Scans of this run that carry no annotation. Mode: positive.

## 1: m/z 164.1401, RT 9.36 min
134.097 (100), 135.105 (66), 149.117 (29), 136.107 (22), 108.079 (15), 150.115 (15), 133.084 (14), 148.108 (14), 147.099 (12), 121.089 (11)

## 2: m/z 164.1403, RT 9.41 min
135.104 (100), 134.098 (56), 120.083 (28), 164.144 (24), 107.074 (21), 149.121 (19), 121.106 (12), 136.116 (11), 150.086 (11), 147.089 (10)

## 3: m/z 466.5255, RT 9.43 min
226.960 (100), 242.283 (96), 265.974 (88), 458.204 (73), 106.951 (71), 282.319 (71), 447.359 (71), 270.310 (69), 158.965 (65), 464.316 (64)

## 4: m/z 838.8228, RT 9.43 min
430.913 (100), 362.926 (77), 498.904 (53), 226.952 (37), 294.936 (30), 431.920 (17), 655.436 (17), 352.884 (15), 227.947 (15), 404.902 (14)

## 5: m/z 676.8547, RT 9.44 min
200.952 (100), 336.924 (86), 226.952 (52), 268.942 (33), 158.961 (30), 270.979 (20), 309.114 (18), 265.958 (17), 201.953 (17), 390.870 (17)

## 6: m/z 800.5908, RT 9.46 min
800.600 (100), 226.948 (35), 294.943 (18), 459.884 (13), 289.171 (12), 132.103 (12), 259.916 (11), 394.883 (10), 323.148 (10), 158.873 (9)

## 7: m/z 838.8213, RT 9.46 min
430.911 (100), 226.951 (97), 362.927 (75), 294.940 (40), 431.919 (33), 498.905 (27), 566.878 (25), 363.928 (23), 430.973 (21), 365.938 (19)

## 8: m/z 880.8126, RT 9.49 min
184.072 (100), 226.954 (46), 200.950 (40), 540.891 (30), 404.906 (29), 336.923 (24), 382.340 (22), 362.919 (21), 729.836 (20), 537.899 (20)

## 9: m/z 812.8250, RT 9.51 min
184.074 (100), 226.949 (63), 336.924 (41), 158.963 (27), 792.582 (26), 265.964 (25), 393.296 (22), 404.914 (21), 627.285 (20), 186.078 (19)

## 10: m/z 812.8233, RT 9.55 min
184.071 (100), 336.927 (40), 265.959 (37), 404.908 (32), 200.956 (28), 226.951 (27), 362.926 (26), 362.933 (24), 792.588 (23), 445.327 (22)

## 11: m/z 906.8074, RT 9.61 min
226.955 (100), 498.902 (86), 430.912 (61), 362.926 (47), 294.939 (27), 540.879 (26), 227.929 (22), 472.899 (18), 431.910 (17), 158.963 (16)

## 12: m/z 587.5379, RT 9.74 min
107.022 (100), 317.904 (100), 107.967 (93), 249.912 (91), 319.225 (91), 176.957 (86), 296.950 (83), 386.229 (83), 242.939 (81), 270.976 (81)

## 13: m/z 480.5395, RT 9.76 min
407.296 (100), 416.156 (82), 307.149 (78), 385.142 (77), 193.084 (74), 89.127 (72), 420.821 (69), 242.281 (68), 409.299 (63), 478.336 (62)

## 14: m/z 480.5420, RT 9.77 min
480.548 (100), 351.106 (9), 365.112 (8), 121.060 (7), 439.213 (7), 477.335 (7), 158.961 (7), 301.134 (7), 200.960 (7), 107.966 (6)

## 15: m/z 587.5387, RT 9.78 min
587.547 (100), 226.951 (42), 518.388 (22), 250.153 (21), 472.903 (21), 325.061 (21), 336.925 (20), 404.914 (20), 546.847 (18), 540.902 (17)

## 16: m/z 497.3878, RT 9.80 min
158.964 (100), 226.948 (77), 254.287 (11), 239.098 (11), 313.141 (11), 123.041 (10), 160.989 (10), 244.977 (10), 479.254 (10), 428.033 (9)

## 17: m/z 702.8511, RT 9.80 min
226.950 (100), 362.924 (44), 294.939 (18), 430.910 (15), 227.949 (15), 158.962 (14), 396.892 (6), 420.890 (6), 365.264 (6), 587.366 (6)

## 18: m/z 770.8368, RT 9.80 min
226.950 (100), 362.923 (63), 430.916 (41), 294.935 (21), 158.962 (14), 184.073 (13), 227.963 (13), 242.921 (13), 228.951 (11), 185.075 (11)

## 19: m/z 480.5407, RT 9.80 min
350.972 (100), 158.958 (80), 322.107 (80), 322.869 (70), 221.118 (69), 406.256 (64), 352.962 (62), 242.284 (61), 365.165 (59), 272.323 (57)

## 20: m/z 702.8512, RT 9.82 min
226.951 (100), 362.925 (25), 158.964 (14), 294.936 (14), 430.916 (12), 227.957 (12), 334.249 (5), 570.863 (5), 228.961 (5), 296.990 (5)

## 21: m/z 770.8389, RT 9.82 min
226.950 (100), 362.925 (70), 430.912 (31), 294.937 (25), 227.956 (20), 158.963 (15), 498.893 (11), 184.066 (10), 447.927 (9), 90.980 (9)

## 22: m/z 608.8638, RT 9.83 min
200.952 (100), 226.952 (19), 270.974 (19), 336.917 (18), 201.955 (13), 161.025 (13), 277.139 (12), 197.969 (12), 129.985 (12), 249.175 (11)

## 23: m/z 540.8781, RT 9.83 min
200.953 (100), 132.989 (19), 250.912 (11), 493.235 (10), 539.320 (10), 229.117 (10), 135.004 (10), 226.952 (9), 153.062 (9), 336.927 (9)

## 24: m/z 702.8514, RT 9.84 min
226.951 (100), 362.927 (16), 294.936 (11), 430.912 (7), 159.971 (7), 158.965 (6), 363.919 (5), 163.113 (5), 227.955 (4), 463.197 (4)

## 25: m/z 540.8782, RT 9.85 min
200.953 (100), 129.985 (27), 135.002 (27), 472.387 (16), 130.991 (16), 198.980 (15), 538.263 (15), 158.961 (15), 184.891 (15), 393.297 (13)

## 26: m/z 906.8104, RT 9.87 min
430.914 (100), 226.950 (92), 362.928 (68), 498.897 (64), 566.899 (44), 634.893 (33), 431.912 (26), 432.914 (23), 702.864 (22), 294.938 (22)

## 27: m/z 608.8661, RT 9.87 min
200.952 (100), 226.952 (26), 158.961 (20), 336.926 (18), 265.966 (11), 107.969 (11), 430.917 (9), 207.136 (9), 142.968 (8), 605.417 (8)

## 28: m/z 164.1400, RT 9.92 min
135.103 (100), 134.096 (68), 149.119 (44), 148.111 (35), 120.079 (19), 164.142 (12), 108.078 (9), 150.125 (9), 153.082 (9), 92.059 (8)

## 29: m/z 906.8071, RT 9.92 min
430.915 (100), 226.952 (86), 362.926 (76), 498.904 (49), 566.886 (25), 705.893 (15), 499.091 (15), 702.855 (14), 437.176 (14), 497.940 (14)

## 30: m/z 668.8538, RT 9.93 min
226.951 (100), 362.925 (46), 430.909 (36), 158.967 (24), 498.886 (24), 266.970 (20), 430.940 (20), 352.894 (18), 396.868 (18), 326.940 (17)

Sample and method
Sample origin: Acropora yongei
Acquired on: maXis
Material: coral tissue extract
Method: C18 UPLC, positive ESI, maXis Q-TOF
Extract: 70% methanol
Title: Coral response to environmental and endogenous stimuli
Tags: coral, bleaching, growth, ontogeny
